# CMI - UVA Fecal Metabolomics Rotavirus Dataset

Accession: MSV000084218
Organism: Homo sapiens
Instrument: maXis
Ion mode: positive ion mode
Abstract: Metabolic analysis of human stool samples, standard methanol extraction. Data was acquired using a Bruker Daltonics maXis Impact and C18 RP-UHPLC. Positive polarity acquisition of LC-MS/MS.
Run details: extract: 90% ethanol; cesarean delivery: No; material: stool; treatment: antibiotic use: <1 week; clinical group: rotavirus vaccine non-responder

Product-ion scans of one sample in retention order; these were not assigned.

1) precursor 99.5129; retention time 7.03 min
(76.9380 : 0.086),(78.9984 : 0.400),(79.9963 : 0.097),(88.0061 : 0.498),(89.0027 : 0.426),(97.0101 : 1.000),(98.0067 : 0.083)

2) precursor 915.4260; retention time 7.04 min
(179.0691 : 0.093),(227.9274 : 0.107),(228.9121 : 0.108),(229.9222 : 0.460),(245.9382 : 0.105),(246.9214 : 0.100),(247.9347 : 0.169),(248.9189 : 0.184),(250.9146 : 0.110),(259.0367 : 0.106),(315.0971 : 0.210),(321.9250 : 0.103),(499.2418 : 0.091),(545.2548 : 0.110),(601.3115 : 1.000),(602.3157 : 0.279),(677.9737 : 0.099),(789.9966 : 0.141)

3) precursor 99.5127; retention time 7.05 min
(78.9983 : 0.104),(84.9456 : 0.077),(88.0047 : 0.458),(92.9490 : 0.079),(97.0099 : 1.000),(98.0036 : 0.262)

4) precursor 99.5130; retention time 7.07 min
(78.9981 : 0.171),(84.9954 : 0.111),(88.0040 : 0.288),(89.0042 : 0.083),(93.9447 : 0.051),(97.0089 : 1.000),(98.0081 : 0.535)

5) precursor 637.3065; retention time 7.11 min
(83.0488 : 0.062),(141.0734 : 0.048),(147.1157 : 0.107),(187.0151 : 0.053),(227.0439 : 0.059),(239.0469 : 0.097),(337.0282 : 0.329),(338.0222 : 0.040),(393.0916 : 0.178),(394.0822 : 0.067),(469.1218 : 0.043),(496.2690 : 0.041),(525.1944 : 0.074),(581.1928 : 0.048),(581.2458 : 1.000),(582.2416 : 0.161),(635.2671 : 0.041),(637.3114 : 0.876)

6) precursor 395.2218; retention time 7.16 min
(128.9895 : 0.161),(130.9999 : 0.186),(143.0014 : 0.156),(156.9809 : 0.141),(167.0353 : 0.154),(174.9930 : 0.154),(184.9855 : 0.171),(189.0059 : 0.315),(191.0208 : 0.320),(203.0252 : 0.190),(313.1704 : 0.303),(331.1830 : 0.651),(332.1823 : 0.203),(349.1918 : 0.808),(350.1919 : 0.139),(351.1864 : 0.207),(367.1999 : 1.000),(368.1969 : 0.156)

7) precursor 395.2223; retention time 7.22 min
(116.9746 : 0.326),(116.9833 : 0.330),(131.0020 : 0.279),(170.9922 : 0.161),(173.0086 : 0.168),(174.9901 : 0.455),(176.9871 : 0.169),(177.0071 : 0.259),(189.0086 : 0.384),(191.0199 : 0.165),(313.1693 : 0.259),(331.1801 : 0.703),(333.1727 : 0.189),(349.1897 : 0.624),(351.1841 : 0.180),(367.2025 : 1.000),(368.2019 : 0.215),(369.1966 : 0.433)

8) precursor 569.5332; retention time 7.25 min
(120.0888 : 0.054),(143.0870 : 0.052),(149.0563 : 0.048),(171.1041 : 0.065),(175.0068 : 0.047),(181.0744 : 0.052),(211.9063 : 0.056),(251.1759 : 0.057),(283.2812 : 0.065),(311.2979 : 0.057),(363.3053 : 0.051),(425.3442 : 0.046),(485.2689 : 0.053),(527.9903 : 0.046),(549.0998 : 0.048),(567.3572 : 0.115),(567.4292 : 0.054),(569.5314 : 1.000)

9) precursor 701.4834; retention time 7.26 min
(99.0323 : 0.054),(113.0972 : 0.049),(123.0433 : 0.073),(167.1118 : 0.046),(185.1164 : 0.056),(217.0398 : 0.062),(283.1231 : 0.051),(296.1529 : 0.051),(309.2719 : 0.049),(389.0446 : 0.062),(429.2615 : 0.049),(445.2929 : 0.056),(480.9602 : 0.048),(491.3196 : 0.049),(531.3900 : 0.079),(560.3914 : 0.045),(698.4251 : 0.105),(701.4827 : 1.000)

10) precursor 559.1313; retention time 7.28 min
(81.0691 : 0.092),(95.0890 : 0.048),(117.0530 : 0.048),(127.1092 : 0.048),(167.1057 : 0.053),(177.1187 : 0.051),(180.1094 : 0.049),(225.0441 : 0.092),(225.0642 : 0.085),(227.0411 : 0.052),(300.0612 : 0.063),(355.0656 : 0.076),(357.0676 : 0.097),(411.3645 : 0.133),(417.2541 : 0.057),(495.2719 : 0.063),(539.3953 : 0.052),(559.1335 : 1.000)

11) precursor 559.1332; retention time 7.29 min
(83.0487 : 0.133),(89.0610 : 0.140),(153.0506 : 0.121),(174.0537 : 0.117),(181.0173 : 0.130),(191.0055 : 0.127),(209.0149 : 0.162),(263.1820 : 0.165),(269.0052 : 0.149),(279.1635 : 0.136),(299.0722 : 0.121),(355.0716 : 0.175),(357.0739 : 0.203),(374.1026 : 0.136),(411.3703 : 0.181),(505.3342 : 0.156),(557.3759 : 0.187),(559.1364 : 1.000)

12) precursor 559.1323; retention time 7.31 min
(124.0537 : 0.089),(149.0237 : 0.089),(167.1152 : 0.087),(173.0990 : 0.094),(237.1046 : 0.087),(250.9800 : 0.094),(261.1503 : 0.116),(267.1237 : 0.087),(270.1480 : 0.081),(297.0886 : 0.083),(301.0567 : 0.143),(355.0745 : 0.131),(357.0686 : 0.116),(472.3031 : 0.112),(515.3701 : 0.104),(517.9908 : 0.079),(557.4066 : 0.085),(559.1285 : 1.000)

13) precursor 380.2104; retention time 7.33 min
(130.9996 : 0.400),(140.9840 : 0.432),(143.0016 : 0.266),(157.0212 : 0.205),(170.9991 : 0.406),(171.0318 : 0.203),(174.9912 : 0.331),(184.9864 : 0.219),(185.0094 : 0.363),(189.0068 : 0.690),(191.0012 : 0.256),(199.0277 : 0.197),(209.0843 : 0.308),(241.0780 : 0.280),(337.1684 : 0.377),(339.1833 : 0.464),(341.1878 : 0.241),(357.1935 : 1.000)

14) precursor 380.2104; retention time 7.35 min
(131.0010 : 0.267),(132.9949 : 0.278),(140.9890 : 0.474),(143.0008 : 0.308),(158.9792 : 0.256),(170.9942 : 0.436),(174.9913 : 0.661),(185.0107 : 0.676),(189.0073 : 0.586),(199.0347 : 0.313),(203.0226 : 0.738),(209.0869 : 0.377),(253.0686 : 0.262),(283.1300 : 0.355),(337.1634 : 0.548),(339.1882 : 1.000),(357.1933 : 0.716),(359.1884 : 0.282)

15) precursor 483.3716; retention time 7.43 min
(81.0689 : 0.149),(97.1012 : 0.172),(109.1008 : 0.340),(125.0932 : 0.149),(126.0982 : 0.153),(133.1060 : 0.157),(163.0773 : 0.213),(189.1141 : 0.384),(192.9980 : 0.198),(227.1303 : 0.220),(239.2402 : 0.183),(262.1495 : 0.168),(409.3463 : 0.157),(437.0707 : 0.168),(439.3369 : 0.209),(463.8026 : 0.160),(481.3433 : 0.231),(483.3734 : 1.000)

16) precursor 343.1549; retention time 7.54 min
(86.0962 : 0.102),(105.0353 : 1.000),(106.0361 : 0.163),(109.0652 : 0.109),(109.1029 : 0.180),(123.0442 : 0.095),(163.0751 : 0.564),(164.0783 : 0.122),(171.9677 : 0.119),(174.9917 : 0.139),(180.0804 : 0.177),(193.0840 : 0.102),(193.1638 : 0.122),(197.1212 : 0.109),(203.0087 : 0.099),(212.0242 : 0.163),(259.0429 : 0.119),(259.9579 : 0.102)

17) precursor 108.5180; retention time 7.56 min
(85.0066 : 0.154),(88.0010 : 0.304),(89.9974 : 0.150),(95.9944 : 0.167),(96.0090 : 0.181),(97.0093 : 1.000),(98.0110 : 0.590),(98.9581 : 0.141),(99.8997 : 0.053),(106.0156 : 0.590),(107.0173 : 0.110)

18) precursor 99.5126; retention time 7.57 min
(78.9992 : 0.314),(83.9968 : 0.124),(88.0032 : 1.000),(89.0037 : 0.093),(97.0096 : 0.600),(98.0077 : 0.227)

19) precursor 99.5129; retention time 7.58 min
(78.9997 : 0.097),(79.9969 : 0.196),(88.0044 : 0.777),(89.0026 : 0.083),(97.0113 : 1.000),(98.0040 : 0.103)

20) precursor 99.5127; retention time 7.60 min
(82.0427 : 0.116),(88.0036 : 1.000),(89.0029 : 0.205),(89.0607 : 0.028),(95.0314 : 0.068),(97.0094 : 0.838),(98.0065 : 0.187)

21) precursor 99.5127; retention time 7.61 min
(78.9960 : 0.061),(84.9449 : 0.030),(88.0036 : 0.082),(89.0009 : 0.105),(92.9491 : 0.031),(97.0091 : 1.000),(98.0075 : 0.033)

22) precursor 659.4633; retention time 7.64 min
(81.0315 : 0.659),(99.0822 : 0.481),(115.0784 : 0.184),(117.0896 : 1.000),(157.1056 : 0.484),(175.1308 : 0.632),(179.1065 : 0.187),(186.1268 : 0.255),(215.1476 : 0.181),(233.1796 : 0.211),(331.2112 : 0.427),(371.2497 : 0.187),(389.2533 : 0.416),(447.2726 : 0.184),(447.3045 : 0.223),(496.3280 : 0.178),(621.4165 : 0.350),(657.4777 : 0.208)

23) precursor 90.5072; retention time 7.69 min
(78.9287 : 0.185),(84.9459 : 0.254),(88.0051 : 1.000),(88.1055 : 0.108)

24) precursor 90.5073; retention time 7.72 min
(78.9972 : 0.550),(83.9980 : 0.280),(88.0048 : 1.000)

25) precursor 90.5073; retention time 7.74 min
(79.0014 : 0.907),(87.9878 : 1.000),(88.0066 : 0.698),(89.0031 : 0.907)

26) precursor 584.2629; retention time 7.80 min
(197.1073 : 0.035),(211.0889 : 0.060),(211.1225 : 0.054),(212.0949 : 0.033),(212.1314 : 0.045),(213.1013 : 0.036),(225.1016 : 0.098),(227.1175 : 0.059),(239.1175 : 0.056),(271.1430 : 0.073),(284.1138 : 0.061),(285.1326 : 0.027),(286.1324 : 0.160),(287.1306 : 0.043),(299.1411 : 1.000),(300.1428 : 0.131),(301.1469 : 0.030),(584.2646 : 0.187)

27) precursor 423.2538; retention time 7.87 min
(143.0018 : 0.431),(155.0164 : 0.225),(156.9839 : 0.279),(157.0178 : 0.333),(167.0362 : 0.194),(170.9958 : 0.290),(173.0139 : 0.259),(174.9939 : 0.397),(184.9872 : 0.344),(189.0084 : 0.524),(191.0060 : 0.212),(203.0133 : 0.243),(217.0356 : 0.192),(341.2010 : 0.324),(359.2113 : 0.761),(360.2127 : 0.263),(377.2220 : 0.449),(395.2311 : 1.000)

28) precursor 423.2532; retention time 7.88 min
(81.0682 : 0.136),(142.9989 : 0.183),(170.9982 : 0.135),(173.0131 : 0.136),(174.9937 : 0.131),(176.9839 : 0.127),(181.0522 : 0.113),(184.9863 : 0.139),(187.0287 : 0.125),(189.0070 : 0.193),(191.0221 : 0.190),(203.0218 : 0.129),(341.1999 : 0.108),(359.2133 : 0.359),(377.2201 : 1.000),(379.2088 : 0.156),(395.2312 : 0.756),(397.2241 : 0.111)

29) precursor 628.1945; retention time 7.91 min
(149.0447 : 0.232),(191.0006 : 0.274),(223.0634 : 0.748),(225.0462 : 0.658),(227.0381 : 0.232),(250.9704 : 0.287),(266.9978 : 0.227),(281.0523 : 0.451),(284.9876 : 0.219),(285.0157 : 0.304),(297.0874 : 0.342),(299.0627 : 0.619),(300.0674 : 0.219),(301.0762 : 0.224),(355.0704 : 1.000),(371.1011 : 0.716),(373.0991 : 0.337),(445.1231 : 0.247)

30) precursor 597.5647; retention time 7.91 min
(77.0046 : 0.174),(99.0621 : 0.144),(113.0819 : 0.106),(115.0749 : 0.079),(117.0375 : 0.084),(117.0696 : 0.097),(135.0844 : 0.091),(149.1019 : 0.091),(234.9963 : 0.082),(271.0202 : 0.082),(311.2996 : 0.090),(356.0777 : 0.141),(357.0684 : 0.130),(374.0901 : 0.093),(401.9878 : 0.115),(556.2875 : 0.075),(595.0714 : 0.075),(597.5628 : 1.000)

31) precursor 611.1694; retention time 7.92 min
(149.0454 : 0.279),(167.0573 : 0.215),(207.0341 : 0.350),(223.0649 : 0.506),(225.0457 : 0.389),(266.9997 : 0.337),(268.9822 : 0.196),(281.0492 : 0.187),(285.0100 : 0.306),(286.0130 : 0.164),(299.0618 : 0.376),(355.0717 : 1.000),(356.0734 : 0.279),(357.0752 : 0.210),(371.1005 : 0.433),(372.1047 : 0.343),(429.0849 : 0.193),(609.3626 : 0.419)

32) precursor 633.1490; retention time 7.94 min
(82.0704 : 0.657),(197.0489 : 0.786),(197.0809 : 0.714),(209.0108 : 0.628),(219.0478 : 0.571),(249.9913 : 0.814),(267.9767 : 0.657),(268.0040 : 0.943),(278.2359 : 0.571),(300.0679 : 0.657),(354.1401 : 0.600),(356.0683 : 0.600),(357.0698 : 0.728),(361.0271 : 0.600),(372.8177 : 0.571),(375.0990 : 0.771),(405.2635 : 1.000),(431.0816 : 0.886)

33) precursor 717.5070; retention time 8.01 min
(87.0428 : 0.342),(99.0822 : 0.352),(115.0754 : 0.387),(117.0915 : 1.000),(175.1328 : 0.754),(186.1245 : 0.688),(233.1734 : 0.397),(244.1712 : 0.352),(276.9607 : 0.302),(371.2430 : 0.332),(389.2533 : 0.477),(390.2620 : 0.337),(447.2886 : 0.317),(563.3827 : 0.533),(564.3835 : 0.317),(621.4294 : 0.457),(622.4146 : 0.402),(679.4546 : 0.342)

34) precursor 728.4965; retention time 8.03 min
(95.0826 : 0.039),(99.0802 : 0.046),(125.0910 : 0.036),(175.1328 : 0.053),(186.1256 : 0.054),(221.1151 : 0.047),(244.1761 : 0.039),(272.1502 : 0.052),(299.0641 : 0.035),(313.2026 : 0.036),(349.6600 : 0.037),(389.2492 : 0.052),(390.2488 : 0.041),(448.3154 : 0.035),(724.4694 : 0.035),(724.9669 : 0.164),(726.5137 : 0.043),(728.4933 : 1.000)

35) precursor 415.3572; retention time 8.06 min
(97.1025 : 0.122),(107.0483 : 0.068),(121.1006 : 0.144),(132.0983 : 0.068),(135.1189 : 0.144),(161.1317 : 0.080),(184.0797 : 0.073),(202.1249 : 0.073),(211.1544 : 0.119),(219.2171 : 0.070),(233.0261 : 0.075),(257.2255 : 0.073),(274.9753 : 0.080),(327.2877 : 0.083),(395.3830 : 0.145),(397.3563 : 0.147),(413.2842 : 0.072),(415.3549 : 1.000)

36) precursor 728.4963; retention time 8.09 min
(99.0808 : 0.035),(117.0901 : 0.035),(157.1044 : 0.040),(181.0806 : 0.022),(186.1267 : 0.051),(197.1201 : 0.022),(233.1863 : 0.031),(244.1638 : 0.039),(271.1532 : 0.024),(274.1913 : 0.021),(331.2137 : 0.029),(337.0996 : 0.022),(395.1006 : 0.022),(415.1668 : 0.022),(448.3003 : 0.024),(505.3283 : 0.028),(724.9026 : 0.024),(728.4967 : 1.000)

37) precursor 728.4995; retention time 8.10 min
(87.0466 : 0.039),(99.0797 : 0.042),(115.0740 : 0.054),(147.1126 : 0.029),(158.9762 : 0.023),(175.1311 : 0.034),(186.1322 : 0.028),(193.0800 : 0.023),(193.1486 : 0.024),(198.1831 : 0.026),(297.1887 : 0.026),(331.2034 : 0.025),(337.1032 : 0.059),(389.2484 : 0.064),(505.3334 : 0.038),(652.0353 : 0.023),(679.4600 : 0.040),(728.4991 : 1.000)

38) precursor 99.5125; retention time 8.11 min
(84.9462 : 0.064),(88.0053 : 0.650),(89.0023 : 0.214),(97.0089 : 1.000),(98.0096 : 0.168)

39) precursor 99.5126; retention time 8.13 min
(78.9986 : 0.140),(88.0045 : 0.747),(89.0030 : 0.104),(97.0098 : 1.000),(97.1089 : 0.088),(97.1272 : 0.142),(98.0085 : 0.280)

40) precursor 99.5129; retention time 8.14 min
(77.9996 : 0.060),(79.0009 : 0.111),(81.0323 : 0.066),(83.9995 : 0.091),(88.0042 : 0.474),(89.0026 : 0.087),(91.0075 : 0.068),(97.0102 : 1.000),(98.0096 : 0.375)

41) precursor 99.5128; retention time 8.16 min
(78.9975 : 0.066),(88.0047 : 0.393),(97.0096 : 1.000),(98.0061 : 0.038)

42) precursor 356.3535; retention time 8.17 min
(81.0683 : 0.146),(98.1067 : 0.224),(100.0686 : 0.115),(111.1200 : 0.161),(115.9649 : 0.536),(121.1029 : 0.127),(123.1163 : 0.127),(135.9722 : 0.115),(139.1517 : 0.127),(148.0107 : 0.173),(163.1508 : 0.273),(181.2013 : 0.148),(183.0573 : 0.124),(198.1919 : 0.124),(303.3111 : 0.151),(321.3248 : 0.294),(338.3493 : 0.352),(356.3506 : 1.000)

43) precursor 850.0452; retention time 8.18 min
(171.1386 : 0.036),(227.9249 : 0.066),(228.9088 : 0.039),(229.9236 : 0.037),(245.2380 : 0.039),(265.2512 : 0.038),(282.2531 : 0.036),(303.2294 : 0.038),(317.9458 : 0.044),(319.9394 : 0.050),(543.9531 : 0.055),(563.9725 : 0.131),(655.9756 : 0.064),(675.9924 : 0.085),(807.9980 : 1.000),(809.0042 : 0.110),(810.9792 : 0.041),(850.0402 : 0.081)

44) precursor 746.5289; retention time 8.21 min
(81.0309 : 0.668),(99.0805 : 0.515),(117.0916 : 0.821),(157.1053 : 0.671),(175.1326 : 0.737),(186.1250 : 1.000),(215.1469 : 0.361),(273.1858 : 0.274),(291.2167 : 0.332),(331.2205 : 0.372),(389.2519 : 0.398),(447.2971 : 0.518),(448.3013 : 0.365),(505.3344 : 0.507),(585.4990 : 0.307),(621.4174 : 0.485),(680.4535 : 0.266),(735.4846 : 0.288)

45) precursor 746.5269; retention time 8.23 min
(81.0313 : 1.000),(99.0793 : 0.289),(117.0910 : 0.917),(118.0959 : 0.247),(157.1075 : 0.500),(175.1369 : 0.514),(186.1235 : 0.531),(233.1745 : 0.332),(291.2143 : 0.242),(389.2542 : 0.424),(447.2870 : 0.404),(505.3349 : 0.445),(563.3774 : 0.321),(564.3831 : 0.239),(621.4262 : 0.223),(622.4150 : 0.290),(679.4612 : 0.302),(744.8433 : 0.232)

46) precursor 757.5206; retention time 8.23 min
(135.0461 : 0.021),(178.0239 : 0.021),(184.0723 : 0.032),(186.1245 : 0.036),(206.1430 : 0.023),(215.1446 : 0.037),(277.1904 : 0.023),(331.2015 : 0.033),(331.2424 : 0.029),(390.2597 : 0.024),(561.3608 : 0.022),(594.4948 : 0.024),(602.9250 : 0.022),(621.4224 : 0.022),(657.3851 : 0.028),(678.9968 : 0.028),(728.7469 : 0.025),(757.5202 : 1.000)

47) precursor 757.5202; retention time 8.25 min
(99.0486 : 0.018),(125.0016 : 0.023),(131.0872 : 0.025),(157.1036 : 0.023),(157.1178 : 0.020),(206.1384 : 0.018),(291.2110 : 0.020),(299.1820 : 0.021),(337.1068 : 0.020),(345.7949 : 0.021),(389.2437 : 0.018),(438.7911 : 0.018),(505.3362 : 0.044),(621.4537 : 0.019),(622.4129 : 0.026),(679.4514 : 0.018),(680.4694 : 0.021),(757.5198 : 1.000)

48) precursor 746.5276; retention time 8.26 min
(81.0310 : 0.477),(99.0800 : 0.371),(117.0918 : 1.000),(157.1052 : 0.786),(175.1366 : 0.403),(186.1255 : 0.686),(206.1405 : 0.206),(215.1459 : 0.244),(233.1756 : 0.270),(244.1677 : 0.221),(313.2017 : 0.193),(389.2539 : 0.390),(447.2931 : 0.425),(448.3045 : 0.224),(505.3377 : 0.457),(563.3774 : 0.309),(621.4169 : 0.305),(679.4567 : 0.290)

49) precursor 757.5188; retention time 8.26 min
(99.0805 : 0.019),(101.0943 : 0.018),(117.0935 : 0.039),(184.0755 : 0.027),(186.1250 : 0.040),(233.1823 : 0.019),(249.1081 : 0.026),(337.1083 : 0.025),(387.2506 : 0.027),(389.2513 : 0.018),(447.2857 : 0.024),(498.2202 : 0.018),(503.3110 : 0.021),(563.3710 : 0.020),(660.8718 : 0.021),(677.4413 : 0.021),(679.4541 : 0.031),(757.5185 : 1.000)

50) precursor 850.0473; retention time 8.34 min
(99.0845 : 0.125),(164.9587 : 0.095),(212.9184 : 0.104),(245.9401 : 0.122),(246.9262 : 0.100),(247.2468 : 0.073),(265.2549 : 0.086),(339.9387 : 0.065),(359.9372 : 0.062),(533.3887 : 0.203),(543.9617 : 0.180),(583.9951 : 0.084),(655.9625 : 0.072),(675.9944 : 0.158),(676.9861 : 0.102),(693.9855 : 0.160),(807.9928 : 1.000),(809.0069 : 0.300)

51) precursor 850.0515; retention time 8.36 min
(167.9325 : 0.073),(175.9868 : 0.092),(227.9247 : 0.157),(245.9361 : 0.161),(248.9173 : 0.108),(266.2475 : 0.104),(299.9291 : 0.128),(431.9490 : 0.071),(432.3255 : 0.072),(455.3180 : 0.078),(500.9964 : 0.072),(533.3767 : 0.158),(534.3820 : 0.079),(655.9619 : 0.093),(675.9861 : 0.108),(693.9816 : 0.080),(807.9969 : 1.000),(809.0032 : 0.100)

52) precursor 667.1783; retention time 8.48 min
(108.0848 : 0.219),(115.0754 : 0.291),(117.0917 : 1.000),(118.0942 : 0.222),(137.1101 : 0.331),(149.0470 : 0.409),(167.0558 : 0.512),(175.1334 : 0.521),(221.0923 : 0.229),(225.0428 : 0.500),(267.0008 : 0.252),(299.0591 : 0.231),(341.0226 : 0.252),(355.0701 : 0.283),(359.0288 : 0.888),(360.0350 : 0.319),(429.0953 : 0.659),(430.0887 : 0.314)

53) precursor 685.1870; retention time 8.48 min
(167.0569 : 0.343),(207.0339 : 0.483),(223.0655 : 0.429),(225.0410 : 0.998),(267.0005 : 0.831),(285.0127 : 0.576),(299.0628 : 0.871),(355.0734 : 1.000),(356.0732 : 0.399),(359.0293 : 0.649),(360.0244 : 0.241),(371.0988 : 0.488),(372.1046 : 0.542),(429.0884 : 0.716),(430.0938 : 0.316),(445.1163 : 0.383),(446.1310 : 0.263),(447.1262 : 0.241)

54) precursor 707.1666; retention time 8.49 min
(137.1134 : 0.085),(184.0739 : 0.091),(224.0695 : 0.055),(225.0496 : 0.055),(269.9727 : 0.064),(285.0199 : 0.083),(290.1511 : 0.057),(299.0603 : 0.076),(355.0708 : 0.088),(356.0817 : 0.056),(357.0687 : 0.217),(365.1350 : 0.186),(371.1140 : 0.085),(372.1022 : 0.077),(686.7982 : 0.063),(703.4999 : 0.078),(705.5670 : 0.061),(707.1693 : 1.000)

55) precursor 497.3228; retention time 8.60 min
(83.0867 : 0.171),(87.0090 : 0.094),(92.0573 : 0.090),(95.0841 : 0.165),(105.0611 : 0.079),(115.9657 : 0.185),(155.0063 : 0.077),(157.0858 : 0.114),(162.9891 : 0.092),(183.0659 : 0.092),(193.0882 : 0.079),(193.1362 : 0.081),(268.1300 : 0.110),(276.1304 : 0.099),(307.1471 : 0.103),(317.1750 : 0.086),(495.4096 : 0.097),(497.3256 : 1.000)

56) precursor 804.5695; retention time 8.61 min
(99.0818 : 0.368),(117.0930 : 0.928),(157.1049 : 0.409),(157.1241 : 0.669),(175.1358 : 0.365),(186.1238 : 1.000),(206.1408 : 0.385),(291.2216 : 0.313),(389.2596 : 0.426),(390.2502 : 0.345),(447.2979 : 0.852),(505.3442 : 0.614),(563.3809 : 0.562),(621.4053 : 0.530),(622.4282 : 0.542),(679.4559 : 0.371),(680.4695 : 0.394),(737.4977 : 0.626)

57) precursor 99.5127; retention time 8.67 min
(79.0004 : 0.204),(79.9947 : 0.095),(84.0441 : 0.137),(84.9474 : 0.095),(88.0040 : 0.753),(89.0016 : 0.227),(97.0092 : 1.000),(97.0697 : 0.160),(97.9831 : 0.090),(98.0092 : 0.328)

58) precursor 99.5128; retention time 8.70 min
(78.9991 : 0.284),(83.0484 : 0.131),(88.0044 : 0.830),(88.0485 : 0.113),(89.0025 : 0.138),(97.0099 : 1.000),(98.0069 : 0.316)

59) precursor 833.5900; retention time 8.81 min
(81.0301 : 0.266),(101.0948 : 0.357),(115.0746 : 0.227),(117.0918 : 0.496),(157.1051 : 0.454),(159.1360 : 0.186),(175.1334 : 0.435),(186.1261 : 1.000),(215.1478 : 0.442),(389.2535 : 0.383),(447.2959 : 0.470),(505.3342 : 0.550),(563.3786 : 0.400),(621.4156 : 0.351),(679.4667 : 0.379),(737.5047 : 0.329),(738.5037 : 0.206),(795.5389 : 0.190)

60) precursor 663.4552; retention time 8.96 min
(87.0445 : 0.279),(175.1332 : 0.402),(268.0599 : 0.183),(327.0754 : 0.737),(383.1497 : 0.582),(439.2023 : 0.673),(440.2133 : 0.275),(495.2650 : 0.968),(496.2722 : 0.291),(551.3275 : 0.582),(552.3162 : 0.267),(607.3953 : 1.000),(608.3909 : 0.359),(609.3964 : 0.371),(660.4572 : 0.191),(661.4504 : 0.295),(661.5243 : 0.291),(663.4492 : 0.865)

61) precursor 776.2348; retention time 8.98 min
(167.0562 : 0.416),(223.0605 : 0.371),(225.0405 : 0.918),(265.0158 : 0.404),(267.0009 : 0.580),(268.9768 : 0.494),(281.0491 : 0.669),(285.0117 : 0.616),(297.0857 : 0.510),(299.0619 : 0.853),(355.0800 : 0.457),(359.0317 : 0.580),(371.1022 : 1.000),(373.0981 : 0.363),(429.0887 : 0.555),(445.1152 : 0.694),(505.1038 : 0.371),(693.9827 : 0.963)

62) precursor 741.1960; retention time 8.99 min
(117.0918 : 0.130),(147.0671 : 0.193),(149.0450 : 0.310),(167.0554 : 0.327),(225.0435 : 0.141),(239.0965 : 0.282),(267.0009 : 0.140),(281.0532 : 0.167),(285.0082 : 0.122),(299.0647 : 1.000),(300.0620 : 0.335),(301.0648 : 0.121),(355.0710 : 0.311),(359.0303 : 0.485),(415.0372 : 0.207),(416.0359 : 0.165),(429.0922 : 0.203),(503.1085 : 0.223)

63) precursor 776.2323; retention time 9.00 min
(117.0928 : 0.541),(207.0309 : 0.659),(223.0722 : 0.405),(225.0442 : 0.973),(248.9889 : 0.504),(267.0015 : 0.536),(268.0046 : 0.504),(281.0494 : 0.459),(285.0054 : 0.432),(299.0620 : 1.000),(302.0624 : 0.441),(355.0731 : 0.877),(371.1046 : 0.896),(372.1088 : 0.718),(445.1219 : 0.563),(693.9917 : 0.832),(694.9951 : 0.468),(736.0374 : 0.386)

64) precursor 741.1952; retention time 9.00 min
(108.0845 : 0.152),(117.0919 : 0.159),(149.0477 : 0.241),(167.0552 : 0.349),(175.1318 : 0.180),(225.0452 : 0.155),(239.0965 : 0.251),(281.0524 : 0.222),(299.0634 : 1.000),(300.0623 : 0.285),(301.0639 : 0.168),(344.9782 : 0.126),(355.0724 : 0.200),(356.0723 : 0.132),(359.0282 : 0.343),(415.0371 : 0.265),(429.0865 : 0.340),(503.1079 : 0.177)

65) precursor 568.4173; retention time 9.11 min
(87.0439 : 0.460),(99.0808 : 0.124),(101.0953 : 0.100),(108.0866 : 0.489),(115.0755 : 0.134),(117.0915 : 1.000),(118.0933 : 0.095),(137.1067 : 0.062),(157.1251 : 0.079),(175.1337 : 0.305),(233.1745 : 0.128),(264.2683 : 0.151),(282.2841 : 0.144),(299.3104 : 0.067),(310.3087 : 0.121),(548.5438 : 0.095),(565.3392 : 0.711),(566.3369 : 0.356)

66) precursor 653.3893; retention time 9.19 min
(81.0209 : 0.042),(99.0742 : 0.040),(132.1003 : 0.057),(155.0292 : 0.040),(177.1190 : 0.050),(190.9075 : 0.051),(213.1268 : 0.045),(271.1510 : 0.057),(284.2986 : 0.041),(337.0661 : 0.059),(337.1104 : 0.367),(375.1591 : 0.046),(401.2409 : 0.057),(447.3922 : 0.045),(634.6532 : 0.134),(636.5963 : 0.119),(651.4441 : 0.050),(653.3892 : 1.000)

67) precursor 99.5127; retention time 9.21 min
(83.9371 : 0.100),(88.0060 : 0.591),(89.0038 : 0.125),(97.0090 : 1.000),(98.0063 : 0.125)

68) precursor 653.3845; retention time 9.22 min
(90.9764 : 0.053),(172.9179 : 0.047),(227.1261 : 0.045),(227.2006 : 0.063),(263.2702 : 0.050),(287.1431 : 0.057),(337.1087 : 0.456),(338.1173 : 0.109),(342.1589 : 0.051),(487.3257 : 0.053),(576.3614 : 0.043),(581.2827 : 0.044),(608.3990 : 0.049),(634.6665 : 0.087),(635.6347 : 0.048),(636.5948 : 0.047),(637.6015 : 0.075),(653.3901 : 1.000)

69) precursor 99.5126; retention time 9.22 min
(78.9958 : 0.076),(83.0127 : 0.036),(88.0036 : 0.625),(93.0430 : 0.058),(97.0101 : 1.000),(98.0090 : 0.154)

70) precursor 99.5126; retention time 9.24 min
(80.0026 : 0.108),(84.9454 : 0.105),(88.0039 : 0.332),(89.0020 : 0.147),(93.0577 : 0.102),(97.0096 : 1.000),(98.0070 : 0.102)

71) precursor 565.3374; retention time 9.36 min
(81.0693 : 0.047),(99.0463 : 0.047),(118.0854 : 0.050),(156.1862 : 0.045),(230.0409 : 0.043),(243.1425 : 0.051),(264.2706 : 0.074),(281.3006 : 0.060),(282.2812 : 0.227),(283.1467 : 0.039),(283.2832 : 0.080),(299.3075 : 0.095),(309.3290 : 0.081),(310.3047 : 0.119),(327.3361 : 0.061),(407.2310 : 0.050),(563.3324 : 0.044),(565.3360 : 1.000)

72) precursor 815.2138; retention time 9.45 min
(147.0675 : 0.203),(149.0452 : 0.338),(167.0565 : 0.397),(225.0425 : 0.170),(239.0941 : 0.453),(266.9986 : 0.216),(268.9773 : 0.188),(281.0506 : 0.176),(285.0126 : 0.358),(287.0098 : 0.117),(299.0628 : 0.984),(301.0581 : 0.166),(344.9813 : 0.135),(355.0707 : 1.000),(356.0702 : 0.164),(357.0687 : 0.277),(359.0264 : 0.288),(429.0884 : 0.140)

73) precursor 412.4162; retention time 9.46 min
(83.0841 : 0.325),(85.1009 : 0.253),(94.0753 : 0.192),(97.0997 : 0.250),(111.1182 : 0.260),(113.0577 : 0.226),(113.1342 : 0.175),(135.0808 : 0.151),(139.1506 : 0.178),(140.9883 : 0.144),(147.1218 : 0.168),(153.0891 : 0.171),(155.0643 : 0.202),(161.9823 : 0.164),(184.9902 : 0.185),(267.1227 : 0.195),(394.4135 : 0.253),(412.4110 : 1.000)

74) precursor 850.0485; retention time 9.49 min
(81.0691 : 0.064),(99.0813 : 0.094),(175.1295 : 0.068),(225.0453 : 0.075),(227.9305 : 0.098),(228.9109 : 0.085),(245.9384 : 0.080),(248.9179 : 0.078),(262.2543 : 0.081),(263.2413 : 0.083),(265.2510 : 0.107),(284.2651 : 0.067),(299.9266 : 0.076),(563.9734 : 0.085),(675.9901 : 0.144),(808.0060 : 1.000),(809.0136 : 0.121),(850.0565 : 0.082)
